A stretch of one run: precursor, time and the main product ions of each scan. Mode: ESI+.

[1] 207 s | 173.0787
strong (>30%): 173.0783
medium (5-30%): 111.1171 116.0190 116.0703 131.9506 141.0572 143.9953 147.0814 149.9210 150.0126 150.0823 151.0296 153.9610 161.0825

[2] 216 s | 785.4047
strong (>30%): 132.0840 213.1230 288.1356 387.2052 573.2820 785.4009
medium (5-30%): 86.1005 136.0654 215.1364 247.9912 266.0842 383.1664 387.1394 388.2065 391.8286 400.1602 430.2348 496.2570 529.3087 545.2853 571.2509 574.2940 667.2299 732.2601 782.2595 782.3297 782.3862 783.2429

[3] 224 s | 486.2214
strong (>30%): 345.1396 349.1343 484.1886 484.3033
medium (5-30%): 136.0763 137.0958 151.1018 156.0717 159.1152 184.0510 213.1242 235.1730 245.1926 248.1263 251.1883 264.2376 276.1205 285.2646 291.3180 318.1205 353.1292 406.1454 409.2058 424.0853 425.1331 425.1772 441.0891 486.2216

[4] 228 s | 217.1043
strong (>30%): 217.1037
medium (5-30%): 81.0634 98.9794 133.9686 172.1594 173.9836 181.0152 187.1096 192.1229 193.9946 196.0388 206.1133 213.0612

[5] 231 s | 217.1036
strong (>30%): 217.1047
medium (5-30%): 98.9713 151.9374 154.0683 157.1005 158.0159 186.0910 188.9753 189.0411 192.9776 195.0168

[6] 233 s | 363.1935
strong (>30%): 156.1013 233.1313 345.1857
medium (5-30%): 85.0291 125.0947 132.0449 163.0525 193.8979 195.9982 201.0991 203.1116 215.1308 228.0813 257.1297 261.1329 266.1250 271.0570 307.2749 315.1950 320.2018 322.6974 325.2174 329.2540 343.2444 345.2450 346.1929 347.1443 361.2497

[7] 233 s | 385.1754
strong (>30%): 385.1785
medium (5-30%): 116.0191 116.0692 151.0722 159.0723 182.0843 183.1140 184.1306 189.1072 192.9691 197.1244 202.0456 202.0972 208.9557 223.1502 235.1102 241.0724 255.1073 260.0840 269.1837 301.1292 319.1611 328.2030 351.2205 354.6814 361.0685 369.1714 369.2422

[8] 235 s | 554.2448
strong (>30%): 554.2482
medium (5-30%): 117.9616 156.9896 168.0349 185.1331 205.0533 217.1553 257.2241 262.1919 271.2075 302.2152 321.2076 386.1682 387.3054 396.4326 429.1790 439.3701 448.3404 500.2345 518.2224 520.2417 527.2311 536.2418 551.3541 551.3928 552.2756 552.3354 552.4028

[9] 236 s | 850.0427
strong (>30%): 807.9997 850.0547
medium (5-30%): 176.0181 205.0895 209.0797 238.1010 247.1723 256.9723 301.1496 334.1189 362.9748 383.1064 388.9823 439.1282 457.2458 543.9625 563.9631 604.2286 655.9583 670.0702 675.9847 681.8506 755.3492 797.4135 809.0079 810.0316 834.3127 847.3790

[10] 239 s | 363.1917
strong (>30%): 238.1071
medium (5-30%): 136.0749 150.0566 164.0725 192.0686 201.0710 207.0846 233.1265 235.1034 238.0294 239.1087 240.1070 267.1991 280.0011 319.1694 325.1382
weak (<5%): 151.0599 166.0806 178.1288 185.0639 201.0992 229.9959 271.1679 274.1570 289.1102 297.0967 332.1408 345.2578

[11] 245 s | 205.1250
strong (>30%): 205.1260
medium (5-30%): 75.0271 113.0560 164.1138 176.9852 187.1249

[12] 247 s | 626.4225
strong (>30%): 626.4265
medium (5-30%): 122.0565 136.0698 199.1841 216.1316 217.1371 227.1761 229.0648 236.1457 251.0898 329.2214 389.1513 398.2698 443.1048 479.2265 513.3307 514.3409 529.1793 561.2740 562.2457 563.2858 570.2542 605.2693 608.4268 613.3914 618.8211 623.0376 624.3762

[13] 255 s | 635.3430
strong (>30%): 387.1926 635.3416
medium (5-30%): 215.1890 313.1572 344.1771 346.1945 357.1418 358.1501 359.1595 388.1978 392.1865 421.2297 430.1781 464.2183 465.2266 466.2351 468.2411 510.2649 511.2669 513.3547 518.2082 567.2524 589.2952 590.3087 591.3154 593.3058 633.3327 633.3898

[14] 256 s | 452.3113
strong (>30%): 452.3118
medium (5-30%): 84.0451 85.1009 105.0468 116.0673 123.0459 130.0791 144.1014 157.0979 161.0570 171.1194 209.1516 217.1588 225.1702 241.1993 253.1915 262.1860 343.1042 359.2545 362.1942 366.1479 373.1333 388.2141 393.8080 395.2950 403.1248 404.1290 432.7562

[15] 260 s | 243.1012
strong (>30%): 107.0484 123.0441 133.0636 243.1028
medium (5-30%): 105.0685 123.0750 127.0746 137.0595 140.0058 173.9902 195.0138 212.0817 221.7844 227.1257 232.1203
weak (<5%): 131.8227 145.0489 145.9539 150.0632 184.9812 200.9694 201.9866 218.9844 219.9760

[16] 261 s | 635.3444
strong (>30%): 343.1933 387.1960 464.2161 466.2357 591.3221 633.4192 635.3431
medium (5-30%): 194.0846 195.9549 235.1360 243.1570 257.1287 297.1589 299.1316 358.1522 387.1604 388.1814 408.1214 465.2350 467.2371 512.2711 514.2890 531.2366 589.2982 591.2712 632.2810 633.2617 633.3650

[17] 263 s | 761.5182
strong (>30%): 327.2331 345.2414 363.2559
medium (5-30%): 159.1176 173.1308 187.1369 211.0825 223.1390 253.1940 262.1153 281.2346 299.2303 309.2162 315.2328 328.2335 338.2084 345.2018 346.2425 347.2509 364.2570 395.2501 477.2935 524.1182 560.6357 576.2867
weak (<5%): 157.1000 159.0303 723.4228

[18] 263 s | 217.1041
strong (>30%): 217.1025
medium (5-30%): 111.9825 144.0800 151.9389 203.0334 205.0406

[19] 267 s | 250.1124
strong (>30%): 182.0482 250.1120
medium (5-30%): 81.0677 111.0762 122.9861 125.0056 132.0835 134.0477 174.1111 183.0315 184.0408 187.0757 197.1359 198.1404 207.1005 209.0906 210.1267 218.1102 225.0240 226.9881 240.1282
weak (<5%): 113.9602 150.1312 179.0038 193.0589 194.0462 205.0613 222.0580

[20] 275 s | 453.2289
strong (>30%): 355.2608 415.2444 453.2303
medium (5-30%): 107.0817 121.0993 133.1026 145.1020 147.1175 155.0874 159.1131 171.1118 175.1483 185.1403 196.0766 199.1413 201.1603 215.1837 236.0971 241.1976 247.1691 259.1664 261.1817 311.1290 339.2323 357.2227 412.2387 416.2481 433.2507

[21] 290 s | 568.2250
strong (>30%): 527.1992 545.2084 546.2100
medium (5-30%): 201.1645 355.2681 373.2792 393.2079 411.2193 412.2211 429.2267 430.2307 447.2441 448.2425 451.3136 455.3454 469.3007 487.3014 488.3111 528.2010 548.2155 565.3695
weak (<5%): 177.1646 374.2719 394.2126 409.2080 433.3166 465.2558 510.1958

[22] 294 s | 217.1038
strong (>30%): 217.1045
medium (5-30%): 150.9678 151.9745 157.0676 170.0818 173.9822 176.9322 179.0199 188.1035 195.7805 205.9190
weak (<5%): 134.9919

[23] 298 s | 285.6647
strong (>30%): 206.1228 215.1196 224.1250 233.1301 242.1338 251.1410 260.1447 263.1488 272.1553
medium (5-30%): 81.0710 120.0327 131.0855 169.0866 173.0778 175.0175 178.0906 193.0361 194.0960 209.1152 227.0748 236.1408 245.1390 251.1155 251.1824 253.1254 269.1056 269.1810 274.1517

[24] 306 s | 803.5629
strong (>30%): 341.2475 359.2569
medium (5-30%): 133.1013 231.1362 281.2242 323.2338 342.2534 353.2492 355.2579 359.2022 360.2608 377.2693 389.2801 801.5469 803.5746
weak (<5%): 187.1470 223.1495 235.1708 245.1534 319.1703 371.2570 395.1942 395.2325 395.2770 396.2979 784.5581 789.5585

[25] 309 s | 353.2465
strong (>30%): 145.0996 271.1677 317.2229 353.2432
medium (5-30%): 157.1001 159.0587 170.1115 171.1148 197.1252 207.1408 208.1414 209.1321 227.1383 246.1595 253.1534 259.1652 263.1534 297.1803 299.1927 307.1625 307.2380 318.2356 321.2662 329.2141 335.2261 336.2368 351.2140 351.2534

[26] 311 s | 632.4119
strong (>30%): 447.2414 632.4148
medium (5-30%): 159.1158 261.1870 355.2619 411.2194 429.2332 430.2315 446.2743 448.2484 465.2496 623.9119
weak (<5%): 171.1153 185.1344 195.1359 226.1036 325.7320 338.1923 393.2072 401.7532 410.8050 412.2235 435.2485 446.7823 447.1937 605.3900 606.3945 614.4102

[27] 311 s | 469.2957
strong (>30%): 437.2717 446.2792 446.7822 447.2402
medium (5-30%): 159.1175 161.1340 177.1230 355.2628 356.2674 373.2695 391.2795 411.2175 419.2646 428.2676 429.2274 430.2326 431.2758 437.7764 447.2795 448.2470 448.7632 449.2452 449.2755 457.7874 458.2883 465.2535 466.2604
weak (<5%): 410.2584

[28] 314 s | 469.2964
strong (>30%): 355.2613 373.2728 413.3122 429.2329 431.2723 437.2817 446.2783 446.7776 447.2388 448.2431 457.7824
medium (5-30%): 145.0987 159.1153 161.1299 171.1172 185.1286 187.1465 203.1425 253.1429 255.2135 303.1565 410.2596 429.1891 437.4962 437.7745 451.3208 465.2527 466.2503

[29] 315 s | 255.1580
strong (>30%): 195.1394 255.1603
medium (5-30%): 132.9608 137.1006 139.0718 149.1310 168.1432 169.0145 169.0686 173.1256 181.0864 191.1385 193.1606 194.0544 196.1430 203.0581 206.1095 215.1203 224.1218 225.0785 233.1291 235.0578 239.1538
weak (<5%): 123.1148 153.0908 159.0512 172.1333 252.1127

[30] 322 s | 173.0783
strong (>30%): 173.0778
medium (5-30%): 81.0704 132.0020 149.9428 150.0151 168.9774

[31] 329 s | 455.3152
strong (>30%): 121.1013 145.0998 159.1201 185.1324 437.3093 455.3182
medium (5-30%): 109.1040 149.0956 149.9058 161.0948 163.1467 175.1478 186.1332 187.1526 211.1449 213.1627 216.1456 243.1436 261.1479 281.1918 355.2007 409.3149 419.3140 425.3076 436.2167 438.3079 440.3675 453.2976

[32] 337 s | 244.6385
strong (>30%): 224.1251 233.1305 242.1317
medium (5-30%): 109.1002 117.0682 133.0975 159.1150 172.0580 173.1299 173.9931 176.0226 178.0450 203.0543 206.1087 211.1454 215.1189 216.1304 219.0665 224.7853 225.1204 227.1356 229.1107 243.1246
weak (<5%): 161.1291

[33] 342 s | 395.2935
strong (>30%): 395.2965
medium (5-30%): 95.0854 109.0998 123.1168 133.1020 145.1022 157.1019 169.1016 211.1503 251.1836 257.2159 377.2819
weak (<5%): 81.0702 117.0664 122.1025 129.0667 142.0871 143.0895 144.0916 146.1021 183.1145 189.0898 198.1356 282.0656 301.2129 327.2383 358.2714 393.2257

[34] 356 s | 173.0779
strong (>30%): 173.0764
medium (5-30%): 111.0386 131.0872 149.9453 154.9505

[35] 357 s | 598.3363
strong (>30%): 162.0539 190.0484 208.0589
medium (5-30%): 146.0580 163.0583 209.0605 337.2515 373.2683 457.2557 596.2861 598.3354
weak (<5%): 104.9971 116.0734 120.0871 131.0837 140.9924 154.0768 177.0602 191.0537 210.0767 218.1713 336.1622 356.2784 373.2362 458.2726 517.3452 539.1982 578.2968

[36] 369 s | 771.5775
strong (>30%): 343.2631 361.2712
medium (5-30%): 325.2516 344.2657 357.2799 358.2853 362.2757 379.2856 771.5743
weak (<5%): 121.1033 163.1481 175.1477 193.1220 201.1639 215.1743 233.1516 247.1685 283.2433 326.2505 339.2696 375.2919 380.2850 753.5612

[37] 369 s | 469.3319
strong (>30%): 133.1008 275.1702 289.1801 451.3121 469.3336
medium (5-30%): 95.0829 145.1025 147.1212 157.9386 161.0998 161.1313 173.1285 187.1514 189.1669 207.1720 215.1443 220.0553 229.1641 233.1595 259.0978 261.1460 264.1595 413.2917 423.3265 437.2996 439.3109 453.3397 467.3214

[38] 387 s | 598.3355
strong (>30%): 162.0534 190.0492 208.0596 355.2644
medium (5-30%): 144.0477 163.0593 191.0535 209.0603 356.2679 562.3118 598.3286
weak (<5%): 145.1030 189.1642 199.8861 208.0201 239.1811 247.1692 273.1839 337.2589 529.3194 547.3185 557.3121 580.3392 596.3596

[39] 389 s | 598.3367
strong (>30%): 162.0541 208.0600 355.2599
medium (5-30%): 183.1109 190.0469 192.0624 201.1580 209.0635 239.1764 335.2622 356.2735 455.1860 575.3257 598.3303
weak (<5%): 117.9895 141.0235 146.0712 163.0571 177.0927 197.1358 273.1933 313.2060 359.1779 365.2047 431.2165 463.3113 577.3540 593.3225

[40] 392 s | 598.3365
strong (>30%): 162.0545 190.0503 208.0596 355.2615
medium (5-30%): 163.0591 191.0514 209.0597 356.2696 580.3202
weak (<5%): 199.1476 373.2764 432.2866 562.3160 598.3362

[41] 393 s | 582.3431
strong (>30%): 146.0607 174.0569 192.0646
medium (5-30%): 92.0581 128.0503 129.0448 147.0605 159.1184 175.0596 193.0671 208.0571 242.2844 353.1929 364.0143 373.2692 449.2837 495.1978 496.2089 543.1825 544.1901 551.1973 565.3497 566.1456 579.2758
weak (<5%): 162.0191 522.0887 525.2896 562.3629

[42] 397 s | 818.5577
strong (>30%): 285.2409 426.2607
medium (5-30%): 120.0809 151.0767 205.1935 228.1053 229.0603 242.0632 274.0880 286.2169 286.2448 299.1269 300.2043 318.1246 319.3095 332.0912 355.1900 405.7314 408.2539 427.2745 439.2866 469.3185 472.1934 621.8228 815.3351 816.3315
weak (<5%): 221.0786 255.2054

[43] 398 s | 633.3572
strong (>30%): 633.3553
medium (5-30%): 84.0820 86.0996 115.0566 130.0531 130.0849 153.1317 183.1144 203.1771 213.1716 243.1983 274.1092 303.1758 312.2498 359.2353 412.2624 415.2497 472.3433 489.2996 523.2350 525.1182 543.3244 587.2743 597.3526 605.2560 613.5312 630.4979 631.7620

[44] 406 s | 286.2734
strong (>30%): 286.2756
medium (5-30%): 240.2641 255.1423 256.2614 257.2662 268.2647
weak (<5%): 83.0511 84.0781 95.0849 97.1060 109.0976 123.1126 171.1873 173.1283 184.0691 197.1905 207.2038 225.1378 228.9808 234.1017 238.0553 244.1360 250.7607 252.2407 252.2842 265.1144 273.1557 282.1332

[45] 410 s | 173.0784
strong (>30%): 173.0784
medium (5-30%): 126.1197 128.9893 131.9268 150.9742 155.9729 159.0754

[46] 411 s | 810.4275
strong (>30%): 439.3565 810.4225
medium (5-30%): 121.1024 168.1135 177.1618 189.1594 191.1809 201.1667 202.1677 203.1862 205.1949 215.1772 217.1991 222.2117 223.1241 247.1729 249.1823 299.2644 300.2663 300.2847 359.0266 377.0306 393.3573 440.2832 440.3629 441.2170 441.3531 552.5361

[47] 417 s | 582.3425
strong (>30%): 146.0595 192.0643 355.2611
medium (5-30%): 128.0486 147.0628 174.0557 193.0661 373.2717 579.3858 582.3386
weak (<5%): 110.0987 137.0566 138.0988 145.0988 201.1479 255.2123 261.1882 337.2692 338.2576 348.1620 356.2694 409.2643 438.3385 495.3570 515.3293 546.3190 547.3132 554.3560

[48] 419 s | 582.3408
strong (>30%): 146.0588 192.0655 355.2639
medium (5-30%): 147.0637 174.0551 193.0659 356.2605 373.2710 546.3210 582.3495
weak (<5%): 131.0864 159.1155 175.1096 185.1257 199.1460 213.1548 225.1534 254.2082 535.7363 564.3133 565.3377

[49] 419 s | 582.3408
strong (>30%): 146.0602 192.0643 355.2628
medium (5-30%): 174.0524 355.2032 356.2642 374.2746 546.3237
weak (<5%): 147.0593 157.1093 173.1334 193.0631 194.0712 205.0968 256.2186 287.2020 373.2784 467.2451 513.2125 579.3668

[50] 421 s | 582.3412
strong (>30%): 174.0540 192.0663 355.2590
medium (5-30%): 111.0746 142.9354 146.0591 185.1334 187.1402 193.0621 195.1143 224.1191 225.1292 227.1404 229.0513 245.1564 255.2096 271.2006 285.1820 286.0642 339.2257 365.1440 544.3593 546.3273 564.3434 566.3486 579.4169 580.3199 580.4068

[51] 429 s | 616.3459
strong (>30%): 286.0692 616.3495
medium (5-30%): 85.0264 140.0655 207.0059 227.9240 243.0301 287.0747 337.2764 338.2452 371.3096 516.2543 575.3035 577.3218 591.3542 597.3492 613.4033
weak (<5%): 122.0583 125.0941 134.0610 158.1032 205.0187 268.0608 324.3064 531.3008 549.2930 573.2932 591.2703

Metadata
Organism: Mus musculus
MS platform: maXis
Health: autism spectrum disorder model
Dataset: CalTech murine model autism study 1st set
